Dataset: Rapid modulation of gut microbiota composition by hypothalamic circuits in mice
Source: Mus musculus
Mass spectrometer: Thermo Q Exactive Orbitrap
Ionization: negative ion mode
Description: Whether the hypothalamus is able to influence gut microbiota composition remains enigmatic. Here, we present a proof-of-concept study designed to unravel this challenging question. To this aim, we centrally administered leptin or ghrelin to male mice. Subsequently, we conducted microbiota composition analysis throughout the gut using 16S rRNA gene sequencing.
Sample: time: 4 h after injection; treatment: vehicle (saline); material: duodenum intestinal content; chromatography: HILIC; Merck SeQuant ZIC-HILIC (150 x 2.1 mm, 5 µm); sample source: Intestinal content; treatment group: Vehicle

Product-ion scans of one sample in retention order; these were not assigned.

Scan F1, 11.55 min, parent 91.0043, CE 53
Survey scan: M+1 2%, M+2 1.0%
58.5375 84
63.9467 92
65.0876 87
66.5658 100
68.8216 82

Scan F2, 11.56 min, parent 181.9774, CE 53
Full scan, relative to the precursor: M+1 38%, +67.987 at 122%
51.5066 44
52.7250 59
53.9582 49
73.3012 58
75.4888 52
76.7387 55
77.5648 53
77.9220 60
113.9904 100
149.6506 59

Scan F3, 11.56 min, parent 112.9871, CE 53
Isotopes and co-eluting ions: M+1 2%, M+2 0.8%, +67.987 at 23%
68.9959 86
81.0801 30
84.9915 100
112.9873 36

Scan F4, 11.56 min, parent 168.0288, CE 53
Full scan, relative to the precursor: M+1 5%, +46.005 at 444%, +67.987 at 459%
54.8928 11
91.9887 19
91.9934 23
96.0811 14
100.0416 80
168.0291 100

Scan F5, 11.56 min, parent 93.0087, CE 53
53.9838 100
54.9000 93
56.8932 81

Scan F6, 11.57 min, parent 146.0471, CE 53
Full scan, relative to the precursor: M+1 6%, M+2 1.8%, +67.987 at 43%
63.0668 20
91.9930 81
103.0609 100
104.9315 24
129.0406 69

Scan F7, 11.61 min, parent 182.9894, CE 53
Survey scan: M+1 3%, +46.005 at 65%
68.9959 100
112.9871 22

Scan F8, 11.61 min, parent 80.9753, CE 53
58.9154 99
69.1079 93
70.3590 97
72.0786 100

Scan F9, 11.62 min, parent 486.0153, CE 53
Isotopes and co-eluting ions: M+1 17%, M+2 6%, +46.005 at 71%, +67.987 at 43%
59.9736 18
91.9926 100
128.0375 29
143.0716 18
150.0184 22
181.9905 28
184.8733 22
210.2593 20
330.2525 26
486.0146 42

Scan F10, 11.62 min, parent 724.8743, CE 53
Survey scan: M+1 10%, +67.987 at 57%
91.9893 21
112.9871 100
114.1041 5
281.2340 5
302.1264 6
452.9258 15
473.7904 7
520.9102 10
588.8989 12
710.0779 7

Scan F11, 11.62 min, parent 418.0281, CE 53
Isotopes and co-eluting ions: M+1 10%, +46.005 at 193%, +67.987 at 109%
86.9913 42
88.8970 40
91.9878 87
91.9932 100
128.0368 40
129.0049 47
150.0184 55
181.9903 55
313.8076 40
323.7685 45

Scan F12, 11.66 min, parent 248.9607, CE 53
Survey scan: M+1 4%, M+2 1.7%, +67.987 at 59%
55.0289 48
68.9958 84
70.0315 60
91.9876 70
91.9927 100
130.0303 51
182.0179 57
